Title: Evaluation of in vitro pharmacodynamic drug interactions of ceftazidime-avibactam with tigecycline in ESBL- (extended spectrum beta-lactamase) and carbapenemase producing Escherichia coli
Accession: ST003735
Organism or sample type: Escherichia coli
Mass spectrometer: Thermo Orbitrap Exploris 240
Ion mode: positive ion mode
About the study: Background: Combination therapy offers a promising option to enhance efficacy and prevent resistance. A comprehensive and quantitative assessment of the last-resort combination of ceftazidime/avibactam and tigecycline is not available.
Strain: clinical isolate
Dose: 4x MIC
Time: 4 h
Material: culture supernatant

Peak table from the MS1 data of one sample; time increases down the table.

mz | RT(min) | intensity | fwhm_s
72.0806 | 0.01 | 2.2e6 | 1
86.0962 | 0.02 | 3.5e6 | 2
118.0860 | 0.04 | 3.2e6 | 5
90.0548 | 0.06 | 3.0e6 | 7
72.0806 | 0.07 | 2.3e6 | 7
104.0704 | 0.07 | 1.4e6 | 6
132.1017 | 0.12 | 7.2e6 | 7
118.0860 | 0.13 | 3.2e6 | 13
104.0704 | 0.13 | 1.3e6 | 8
86.0963 | 0.20 | 3.4e6 | 12
72.0806 | 0.20 | 2.2e6 | 6
60.0442 | 0.20 | 1.0e6 | 8
72.0806 | 0.27 | 2.2e6 | 5
133.0315 | 0.27 | 6.4e5 | 5
60.0443 | 0.29 | 1.2e6 | 6
74.0599 | 0.29 | 8.1e5 | 6
118.0860 | 0.32 | 3.4e6 | 6
72.0806 | 0.32 | 2.2e6 | 18
147.1126 | 0.34 | 7.5e5 | 10
118.0860 | 0.37 | 3.3e6 | 5
74.0599 | 0.37 | 8.1e5 | 6
90.0548 | 0.38 | 3.0e6 | 14
104.0704 | 0.38 | 1.3e6 | 11
76.0391 | 0.38 | 8.4e5 | 19
74.0599 | 0.41 | 8.1e5 | 6
106.0497 | 0.43 | 8.0e5 | 17
60.0442 | 0.44 | 1.2e6 | 12
118.0860 | 0.47 | 3.3e6 | 13
86.0962 | 0.49 | 3.4e6 | 9
70.0650 | 0.50 | 3.3e6 | 6
120.0653 | 0.50 | 2.9e6 | 4
104.0704 | 0.52 | 1.3e6 | 5
132.1016 | 0.57 | 7.0e6 | 7
72.0806 | 0.58 | 2.1e6 | 6
130.0496 | 0.63 | 1.3e6 | 21
60.0442 | 0.63 | 1.1e6 | 12
708.5102 | 0.69 | 2.4e6 | 6
654.3307 | 0.69 | 7.0e5 | 6
518.3680 | 0.70 | 1.5e6 | 6
530.3468 | 0.70 | 1.0e6 | 5
628.1937 | 0.70 | 9.7e5 | 7
371.1009 | 0.70 | 8.1e5 | 6
702.2121 | 0.70 | 7.2e5 | 9
685.4342 | 0.70 | 6.9e5 | 8
485.2892 | 0.72 | 5.2e6 | 6
502.3158 | 0.72 | 4.0e6 | 6
468.3890 | 0.72 | 2.4e6 | 6
600.4671 | 0.72 | 1.6e6 | 6
226.1799 | 0.72 | 1.5e6 | 9
644.4932 | 0.72 | 1.1e6 | 6
482.4046 | 0.72 | 1.0e6 | 6
526.4307 | 0.72 | 9.0e5 | 6
438.3785 | 0.72 | 8.8e5 | 6
570.4567 | 0.72 | 8.3e5 | 6
319.2839 | 0.72 | 7.9e5 | 7
452.3941 | 0.72 | 7.6e5 | 6
496.4201 | 0.72 | 7.6e5 | 6
399.2502 | 0.72 | 7.4e5 | 4
244.1904 | 0.72 | 7.2e5 | 9
540.4463 | 0.72 | 7.0e5 | 6
688.5191 | 0.72 | 6.8e5 | 6
406.2432 | 0.72 | 6.7e5 | 6
614.4828 | 0.72 | 6.5e5 | 6
333.2996 | 0.72 | 6.3e5 | 5
584.4724 | 0.72 | 6.3e5 | 6
680.4790 | 0.73 | 8.0e6 | 9
512.4150 | 0.73 | 2.4e6 | 6
424.3629 | 0.73 | 2.3e6 | 6
318.2399 | 0.73 | 2.3e6 | 5
556.4411 | 0.73 | 1.8e6 | 6
504.3231 | 0.73 | 1.4e6 | 7
380.3366 | 0.73 | 1.3e6 | 6
363.3102 | 0.73 | 1.0e6 | 6
279.2315 | 0.73 | 9.7e5 | 7
475.2967 | 0.73 | 7.3e5 | 7
415.2112 | 0.75 | 8.3e6 | 6
338.3414 | 0.75 | 6.2e6 | 7
280.2631 | 0.75 | 5.9e6 | 6
536.1647 | 0.75 | 4.5e6 | 7
432.2377 | 0.75 | 2.5e6 | 6
610.1831 | 0.75 | 1.2e6 | 7
263.2367 | 0.75 | 6.1e5 | 6
326.3778 | 0.77 | 5.1e6 | 7
387.1928 | 0.77 | 4.9e6 | 6
294.2424 | 0.77 | 2.1e6 | 7
268.2268 | 0.77 | 2.1e6 | 6
312.2530 | 0.77 | 1.3e6 | 6
314.2686 | 0.77 | 1.0e6 | 7
292.2269 | 0.77 | 7.7e5 | 6
336.2505 | 0.77 | 7.2e5 | 5
252.2320 | 0.77 | 6.8e5 | 5
228.1955 | 0.78 | 2.9e6 | 9
298.2737 | 0.78 | 2.1e6 | 7
347.2326 | 0.78 | 1.9e6 | 5
313.2483 | 0.78 | 1.6e6 | 6
472.3013 | 0.78 | 1.6e6 | 4
316.2842 | 0.78 | 1.2e6 | 6
494.2832 | 0.78 | 7.5e5 | 5
322.1581 | 0.78 | 6.9e5 | 6
343.2224 | 0.78 | 6.7e5 | 6
299.2326 | 0.80 | 2.5e6 | 5
333.2170 | 0.80 | 2.1e6 | 5
341.2068 | 0.80 | 1.7e6 | 7
373.2331 | 0.80 | 1.3e6 | 4
309.2269 | 0.80 | 1.2e6 | 4
298.3465 | 0.80 | 1.2e6 | 5
305.3028 | 0.80 | 1.1e6 | 5
200.1643 | 0.80 | 8.7e5 | 5
380.2541 | 0.80 | 8.2e5 | 4
278.2475 | 0.80 | 6.2e5 | 6
340.2228 | 0.81 | 7.9e6 | 4
370.2697 | 0.81 | 7.5e6 | 6
356.2541 | 0.81 | 3.7e6 | 3
359.2174 | 0.81 | 3.2e6 | 4
327.1912 | 0.81 | 2.8e6 | 4
398.2284 | 0.81 | 1.3e6 | 3
444.2701 | 0.81 | 1.1e6 | 4
331.2008 | 0.81 | 1.1e6 | 5
315.1911 | 0.81 | 7.7e5 | 6
285.2171 | 0.81 | 6.7e5 | 4
339.1911 | 0.81 | 6.3e5 | 3
227.1752 | 0.83 | 8.4e6 | 6
305.1856 | 0.83 | 3.5e6 | 4
354.2384 | 0.83 | 3.1e6 | 6
368.2540 | 0.83 | 2.5e6 | 4
261.1595 | 0.83 | 2.4e6 | 4
158.1174 | 0.83 | 2.3e6 | 6
453.3068 | 0.83 | 2.2e6 | 4
325.1755 | 0.83 | 1.8e6 | 4
358.3674 | 0.83 | 1.7e6 | 3
690.5061 | 0.83 | 1.6e6 | 6
297.2170 | 0.83 | 1.4e6 | 6
181.1333 | 0.83 | 1.2e6 | 5
301.2118 | 0.83 | 1.1e6 | 5
489.2708 | 0.83 | 8.1e5 | 6
425.2754 | 0.83 | 7.7e5 | 5
455.2860 | 0.83 | 7.4e5 | 4
414.2597 | 0.83 | 6.9e5 | 6
344.2418 | 0.83 | 6.9e5 | 5
397.2105 | 0.83 | 6.8e5 | 4
491.2859 | 0.84 | 8.3e6 | 5
470.2967 | 0.84 | 7.7e6 | 3
539.3180 | 0.84 | 6.8e6 | 3
471.2445 | 0.84 | 6.7e6 | 3
218.2112 | 0.84 | 5.4e6 | 5
489.3065 | 0.84 | 4.9e6 | 4
213.1595 | 0.84 | 4.7e6 | 5
686.4880 | 0.84 | 4.6e6 | 3
782.5371 | 0.84 | 4.6e6 | 3
392.2540 | 0.84 | 3.9e6 | 5
685.4489 | 0.84 | 3.7e6 | 3
784.5529 | 0.84 | 3.7e6 | 3
610.3548 | 0.84 | 3.6e6 | 3
257.1858 | 0.84 | 3.6e6 | 10
459.2597 | 0.84 | 3.5e6 | 6
482.2967 | 0.84 | 3.4e6 | 3
683.4326 | 0.84 | 3.3e6 | 3
556.3331 | 0.84 | 3.2e6 | 3
371.1809 | 0.84 | 3.2e6 | 5
473.2964 | 0.84 | 3.1e6 | 3
452.2499 | 0.84 | 3.1e6 | 3
399.2599 | 0.84 | 3.0e6 | 4
683.3961 | 0.84 | 3.0e6 | 3
358.2696 | 0.84 | 2.7e6 | 3
461.2423 | 0.84 | 2.5e6 | 3
657.3961 | 0.84 | 2.5e6 | 3
445.3016 | 0.84 | 2.2e6 | 3
768.5215 | 0.84 | 2.2e6 | 13
385.1966 | 0.84 | 2.2e6 | 3
505.3014 | 0.84 | 2.2e6 | 4
473.2755 | 0.84 | 2.1e6 | 3
452.2766 | 0.84 | 2.1e6 | 5
596.3396 | 0.84 | 2.0e6 | 3
525.3023 | 0.84 | 2.0e6 | 4
669.4172 | 0.84 | 2.0e6 | 9
558.3277 | 0.84 | 2.0e6 | 3
607.3804 | 0.84 | 1.8e6 | 3
174.1850 | 0.84 | 1.7e6 | 6
346.2608 | 0.84 | 1.7e6 | 3
457.2652 | 0.84 | 1.7e6 | 6
423.2599 | 0.84 | 1.6e6 | 7
574.3435 | 0.84 | 1.6e6 | 3
697.4114 | 0.84 | 1.5e6 | 3
780.5211 | 0.84 | 1.4e6 | 3
324.1914 | 0.84 | 1.4e6 | 10
554.3175 | 0.84 | 1.3e6 | 3
699.4637 | 0.84 | 1.3e6 | 3
402.2231 | 0.84 | 1.2e6 | 3
782.5025 | 0.84 | 1.1e6 | 3
344.2176 | 0.84 | 1.1e6 | 5
390.2021 | 0.84 | 1.1e6 | 4
358.2332 | 0.84 | 1.0e6 | 3
287.1962 | 0.84 | 1.0e6 | 5
239.1486 | 0.84 | 1.0e6 | 6
417.2165 | 0.84 | 9.8e5 | 6
570.3484 | 0.84 | 9.6e5 | 3
697.4483 | 0.84 | 9.3e5 | 3
879.4550 | 0.84 | 9.1e5 | 5
525.2688 | 0.84 | 8.9e5 | 3
553.2975 | 0.84 | 8.4e5 | 4
228.4165 | 0.84 | 8.4e5 | 6
388.2074 | 0.84 | 8.0e5 | 4
487.3119 | 0.84 | 7.7e5 | 4
455.3222 | 0.84 | 7.6e5 | 4
230.2476 | 0.84 | 7.4e5 | 4
378.2382 | 0.84 | 7.4e5 | 4
344.2275 | 0.84 | 7.3e5 | 6
377.2260 | 0.84 | 7.2e5 | 4
468.2810 | 0.84 | 6.8e5 | 16
416.2388 | 0.84 | 6.3e5 | 4
780.4842 | 0.84 | 6.2e5 | 6
245.1282 | 0.86 | 8.2e6 | 7
229.1003 | 0.86 | 3.3e6 | 8
471.2808 | 0.86 | 2.8e6 | 5
489.2369 | 0.86 | 1.6e6 | 8
429.2702 | 0.86 | 1.4e6 | 7
193.1697 | 0.86 | 1.3e6 | 8
553.3326 | 0.86 | 1.2e6 | 4
385.2442 | 0.86 | 1.2e6 | 8
442.2656 | 0.86 | 9.5e5 | 5
369.1653 | 0.87 | 2.2e6 | 8
553.8006 | 0.87 | 1.4e6 | 5
612.3339 | 0.87 | 9.6e5 | 4
303.2137 | 0.89 | 1.3e6 | 6
527.2816 | 0.89 | 1.0e6 | 9
586.2865 | 0.89 | 8.9e5 | 7
403.1496 | 0.89 | 8.3e5 | 9
376.2550 | 0.89 | 7.0e5 | 6
243.1701 | 0.90 | 6.9e5 | 10
431.2496 | 0.90 | 6.2e5 | 12
497.2712 | 0.92 | 3.1e6 | 8
291.1700 | 0.92 | 1.1e6 | 15
364.1839 | 0.92 | 1.1e6 | 7
118.0861 | 0.94 | 5.1e6 | 44
415.2548 | 0.94 | 4.0e6 | 12
227.1388 | 0.94 | 3.2e6 | 16
191.1541 | 0.94 | 3.0e6 | 13
411.2599 | 0.94 | 1.8e6 | 18
479.2623 | 0.94 | 1.3e6 | 11
371.2284 | 0.94 | 1.2e6 | 19
440.2500 | 0.94 | 9.9e5 | 11
243.1490 | 0.94 | 7.1e5 | 10
378.2132 | 0.94 | 6.9e5 | 21
255.1701 | 0.95 | 3.2e6 | 6
376.1862 | 0.95 | 3.1e6 | 8
374.1741 | 0.95 | 2.3e6 | 13
463.2886 | 0.95 | 2.2e6 | 10
350.1741 | 0.95 | 2.1e6 | 18
479.2970 | 0.95 | 2.0e6 | 14
270.1922 | 0.95 | 1.7e6 | 17
259.1649 | 0.95 | 1.6e6 | 9
321.1806 | 0.95 | 1.1e6 | 7
328.1865 | 0.95 | 1.0e6 | 8
355.1497 | 0.95 | 8.7e5 | 10
173.1282 | 0.95 | 6.7e5 | 17
243.1337 | 0.97 | 5.7e6 | 7
659.4694 | 0.97 | 3.6e6 | 15
485.2602 | 0.97 | 2.8e6 | 4
374.2282 | 0.97 | 2.0e6 | 18
261.1229 | 0.97 | 1.9e6 | 16
584.3282 | 0.97 | 1.8e6 | 4
340.1863 | 0.97 | 1.7e6 | 9
120.0806 | 0.97 | 1.6e6 | 60
213.1232 | 0.97 | 1.5e6 | 24
261.1267 | 0.97 | 1.3e6 | 10
360.1585 | 0.97 | 1.2e6 | 6
360.1913 | 0.97 | 1.2e6 | 24
201.1232 | 0.97 | 1.2e6 | 19
449.2732 | 0.97 | 6.9e5 | 14
584.3644 | 0.97 | 6.1e5 | 12
332.2176 | 0.98 | 5.0e6 | 20
169.0970 | 0.98 | 8.5e5 | 22
675.4638 | 0.98 | 6.2e5 | 12
366.2359 | 1.01 | 5.5e6 | 14
181.0970 | 1.01 | 4.3e6 | 11
382.2098 | 1.01 | 3.3e6 | 14
683.4690 | 1.01 | 3.2e6 | 7
360.2125 | 1.01 | 2.8e6 | 14
489.2734 | 1.01 | 2.7e6 | 19
364.2202 | 1.01 | 1.6e6 | 12
247.1109 | 1.01 | 1.5e6 | 13
151.1228 | 1.01 | 1.4e6 | 8
428.2947 | 1.01 | 1.3e6 | 6
316.1288 | 1.01 | 1.3e6 | 8
588.3418 | 1.01 | 1.3e6 | 5
441.2975 | 1.01 | 1.2e6 | 7
295.1107 | 1.01 | 1.1e6 | 7
707.4667 | 1.01 | 1.0e6 | 7
183.1490 | 1.01 | 9.5e5 | 10
572.3104 | 1.01 | 8.8e5 | 5
302.2070 | 1.01 | 6.8e5 | 21
413.2754 | 1.03 | 7.6e6 | 8
588.4320 | 1.03 | 6.9e6 | 6
669.4533 | 1.03 | 5.8e6 | 6
199.1075 | 1.03 | 4.9e6 | 19
586.3801 | 1.03 | 4.5e6 | 5
510.3279 | 1.03 | 4.1e6 | 9
289.1542 | 1.03 | 3.7e6 | 7
657.4536 | 1.03 | 3.5e6 | 12
471.2444 | 1.03 | 2.7e6 | 7
330.2382 | 1.03 | 2.6e6 | 11
376.2225 | 1.03 | 2.6e6 | 8
199.1803 | 1.03 | 2.6e6 | 7
461.2729 | 1.03 | 1.7e6 | 17
572.4009 | 1.03 | 1.7e6 | 12
505.3014 | 1.03 | 1.4e6 | 6
385.1967 | 1.03 | 1.4e6 | 6
709.4823 | 1.03 | 1.3e6 | 8
185.1646 | 1.03 | 1.3e6 | 10
660.4727 | 1.03 | 1.2e6 | 15
754.5057 | 1.03 | 1.2e6 | 11
408.2488 | 1.03 | 1.2e6 | 6
620.3642 | 1.03 | 1.1e6 | 5
380.1941 | 1.03 | 1.1e6 | 12
766.5053 | 1.03 | 1.0e6 | 6
693.4508 | 1.03 | 1.0e6 | 6
412.2228 | 1.03 | 9.5e5 | 6
477.2465 | 1.03 | 9.2e5 | 10
246.1825 | 1.03 | 9.1e5 | 13
780.5212 | 1.03 | 8.2e5 | 7
473.2963 | 1.03 | 8.1e5 | 8
183.1126 | 1.03 | 7.8e5 | 25
740.4901 | 1.03 | 7.6e5 | 7
337.2229 | 1.03 | 7.0e5 | 16
179.1176 | 1.03 | 6.4e5 | 7
406.1970 | 1.03 | 6.2e5 | 13
655.4376 | 1.04 | 3.4e6 | 10
394.2332 | 1.04 | 3.2e6 | 8
318.2019 | 1.04 | 2.6e6 | 17
532.3098 | 1.04 | 1.1e6 | 14
445.3015 | 1.04 | 1.1e6 | 6
622.4163 | 1.04 | 8.9e5 | 6
548.2837 | 1.04 | 8.1e5 | 9
329.2198 | 1.04 | 6.7e5 | 7
120.0806 | 1.06 | 1.5e6 | 8
333.2213 | 1.06 | 8.2e5 | 20
681.4510 | 1.06 | 7.8e5 | 16
643.4377 | 1.07 | 4.1e6 | 9
350.2045 | 1.07 | 2.0e6 | 13
366.1786 | 1.07 | 1.2e6 | 16
171.1490 | 1.07 | 1.0e6 | 19
314.2071 | 1.09 | 4.8e6 | 19
326.2070 | 1.09 | 4.6e6 | 21
242.1861 | 1.09 | 3.7e6 | 19
338.2045 | 1.09 | 2.7e6 | 11
560.4008 | 1.09 | 2.6e6 | 13
199.1439 | 1.09 | 2.5e6 | 19
336.1915 | 1.09 | 1.5e6 | 23
354.1785 | 1.09 | 1.4e6 | 18
631.4377 | 1.09 | 1.4e6 | 9
263.1422 | 1.09 | 9.6e5 | 18
641.4219 | 1.09 | 7.8e5 | 11
74.0599 | 1.11 | 1.0e6 | 31
544.3695 | 1.11 | 9.2e5 | 13
88.1119 | 1.11 | 8.3e5 | 16
90.0548 | 1.14 | 3.1e6 | 67
133.0316 | 1.14 | 8.2e5 | 98
104.0704 | 1.18 | 1.4e6 | 162
155.0813 | 1.21 | 1.8e6 | 21
132.0653 | 1.24 | 2.8e6 | 26
120.0653 | 1.29 | 2.6e6 | 10
594.3971 | 1.31 | 6.9e5 | 29
332.3308 | 1.40 | 7.4e6 | 30
304.2995 | 1.40 | 4.0e6 | 30
251.1410 | 1.40 | 6.2e5 | 12
354.2384 | 1.43 | 1.1e6 | 5
341.2068 | 1.44 | 7.1e5 | 5
340.2227 | 1.46 | 5.7e6 | 4
370.2697 | 1.46 | 2.7e6 | 6
327.1911 | 1.47 | 1.4e6 | 5
297.2169 | 1.47 | 1.4e6 | 5
380.2541 | 1.47 | 6.3e5 | 5
154.0861 | 1.49 | 5.0e6 | 17
301.2118 | 1.49 | 2.5e6 | 6
359.2173 | 1.49 | 1.8e6 | 4
252.1474 | 1.49 | 1.0e6 | 19
603.3955 | 1.49 | 8.2e5 | 5
381.1993 | 1.49 | 6.4e5 | 4
333.3341 | 1.50 | 1.9e6 | 30
356.2540 | 1.52 | 3.7e6 | 4
181.0970 | 1.52 | 3.1e6 | 5
195.1126 | 1.52 | 2.5e6 | 5
365.1856 | 1.52 | 1.5e6 | 4
251.1415 | 1.52 | 6.2e5 | 15
368.2541 | 1.53 | 4.7e6 | 4
144.1017 | 1.53 | 4.3e6 | 4
287.1963 | 1.53 | 3.7e6 | 5
331.2013 | 1.53 | 3.7e6 | 4
325.1755 | 1.53 | 3.4e6 | 4
357.2016 | 1.53 | 1.9e6 | 4
467.3224 | 1.53 | 1.8e6 | 5
386.2646 | 1.53 | 1.1e6 | 5
112.1119 | 1.53 | 9.9e5 | 4
239.1488 | 1.53 | 8.7e5 | 6
379.1837 | 1.53 | 8.0e5 | 3
335.1963 | 1.53 | 7.8e5 | 5
289.1581 | 1.55 | 8.1e6 | 4
191.1542 | 1.55 | 5.5e6 | 4
243.1702 | 1.55 | 3.7e6 | 3
311.1600 | 1.55 | 2.1e6 | 3
